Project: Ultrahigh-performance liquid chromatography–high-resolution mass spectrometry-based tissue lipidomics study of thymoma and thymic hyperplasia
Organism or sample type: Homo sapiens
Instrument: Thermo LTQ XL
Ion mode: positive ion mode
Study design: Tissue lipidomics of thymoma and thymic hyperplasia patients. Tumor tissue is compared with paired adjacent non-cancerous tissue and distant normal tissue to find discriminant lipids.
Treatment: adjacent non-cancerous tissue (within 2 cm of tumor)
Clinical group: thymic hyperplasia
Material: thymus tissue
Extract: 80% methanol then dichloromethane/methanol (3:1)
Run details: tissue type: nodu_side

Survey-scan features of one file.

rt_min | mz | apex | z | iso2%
8.99 | 1010.530 | 6.0e3 | - | -
8.99 | 169.020 | 5.6e3 | - | -
8.99 | 761.100 | 5.5e3 | 3 | -
8.99 | 761.092 | 5.4e3 | 3 | -
8.99 | 761.059 | 4.9e3 | 3 | -
8.99 | 196.732 | 4.4e3 | - | -
9.00 | 196.810 | 2.2e4 | - | -
9.00 | 760.895 | 1.2e4 | - | -
9.00 | 795.567 | 1.1e4 | 2 | -
9.00 | 198.693 | 1.1e4 | - | -
9.00 | 760.276 | 7.9e3 | - | -
9.00 | 760.941 | 7.9e3 | 2 | -
9.00 | 759.569 | 6.5e3 | - | -
9.00 | 760.250 | 5.4e3 | - | -
9.00 | 890.602 | 5.2e3 | - | -
9.00 | 760.189 | 5.0e3 | - | -
9.00 | 762.762 | 4.7e3 | - | -
9.00 | 766.713 | 4.6e3 | - | -
9.00 | 1174.863 | 4.3e3 | 2 | -
9.00 | 821.071 | 4.1e3 | - | -
9.00 | 762.410 | 3.9e3 | - | -
9.02 | 760.644 | 7.0e4 | 1 | 13
9.02 | 760.532 | 6.3e4 | 1 | 15
9.02 | 760.707 | 2.5e4 | 1 | 24
9.02 | 283.741 | 1.8e4 | - | -
9.02 | 761.492 | 1.7e4 | - | -
9.02 | 564.533 | 1.7e4 | 1 | -
9.02 | 810.671 | 1.7e4 | 1 | -
9.02 | 810.536 | 1.2e4 | - | -
9.02 | 760.328 | 1.0e4 | 2 | -
9.02 | 798.537 | 9.8e3 | - | -
9.02 | 760.287 | 7.9e3 | 2 | -
9.02 | 760.994 | 6.5e3 | 3 | -
9.02 | 617.969 | 6.0e3 | - | -
9.02 | 926.567 | 5.5e3 | - | -
9.02 | 196.251 | 5.0e3 | - | -
9.02 | 945.541 | 4.9e3 | - | -
9.02 | 196.891 | 4.6e3 | - | -
9.02 | 797.083 | 4.1e3 | - | -
9.02 | 706.573 | 4.1e3 | - | -
9.02 | 762.398 | 4.1e3 | 2 | -
9.03 | 760.508 | 4.0e4 | 1 | 23
9.03 | 760.391 | 1.6e4 | 3 | -
9.03 | 760.822 | 9.9e3 | 2 | -
9.03 | 760.310 | 9.4e3 | 2 | -
9.03 | 759.582 | 9.0e3 | - | -
9.03 | 760.923 | 8.8e3 | 3 | -
9.03 | 760.257 | 7.9e3 | - | -
9.03 | 761.349 | 7.7e3 | 2 | -
9.03 | 761.054 | 6.8e3 | - | -
9.03 | 241.397 | 5.4e3 | - | -
9.03 | 761.791 | 4.8e3 | - | -
9.05 | 876.550 | 2.9e4 | - | -
9.05 | 794.567 | 1.6e4 | - | -
9.05 | 198.694 | 1.1e4 | - | -
9.05 | 916.542 | 8.8e3 | 1 | -
9.05 | 760.884 | 8.5e3 | - | -
9.05 | 794.765 | 7.8e3 | - | -
9.05 | 1176.352 | 5.5e3 | - | -
9.05 | 761.129 | 5.5e3 | - | -
9.05 | 761.140 | 5.2e3 | - | -
9.05 | 1142.261 | 4.7e3 | - | -
9.05 | 754.532 | 4.2e3 | - | -
9.05 | 1189.362 | 4.2e3 | - | -
9.05 | 762.950 | 4.0e3 | - | -
9.06 | 761.498 | 1.6e4 | - | -
9.06 | 786.563 | 1.4e4 | - | -
9.06 | 811.566 | 1.4e4 | - | -
9.06 | 784.638 | 1.0e4 | - | -
9.06 | 202.652 | 7.4e3 | - | -
9.06 | 761.275 | 5.5e3 | - | -
9.06 | 998.285 | 5.2e3 | 1 | -
9.06 | 862.628 | 4.9e3 | - | -
9.06 | 761.211 | 4.8e3 | - | -
9.06 | 198.700 | 4.5e3 | - | -
9.06 | 811.680 | 4.0e3 | - | -
9.06 | 833.582 | 4.0e3 | - | -
9.08 | 760.516 | 5.1e4 | - | -
9.08 | 758.626 | 3.9e4 | 1 | -
9.08 | 760.661 | 3.7e4 | - | -
9.08 | 196.812 | 2.0e4 | - | -
9.08 | 760.750 | 1.8e4 | 1 | -
9.08 | 810.528 | 1.4e4 | 1 | 27
9.08 | 848.554 | 1.1e4 | - | -
9.08 | 760.319 | 1.0e4 | - | -
9.08 | 198.697 | 9.5e3 | - | -
9.08 | 761.322 | 9.4e3 | - | -
9.08 | 760.873 | 8.9e3 | 2 | -
9.08 | 810.686 | 8.6e3 | 1 | -
9.08 | 794.779 | 5.7e3 | - | -
9.08 | 761.155 | 4.7e3 | - | -
9.08 | 810.737 | 4.3e3 | - | -
9.08 | 810.476 | 3.7e3 | - | -
9.08 | 202.903 | 3.7e3 | - | -
9.10 | 796.618 | 1.4e4 | - | -
9.10 | 636.544 | 1.1e4 | - | -
9.10 | 810.550 | 1.1e4 | - | -
9.10 | 944.538 | 8.0e3 | - | -
9.10 | 619.575 | 6.4e3 | - | -
9.11 | 783.634 | 2.0e4 | - | -
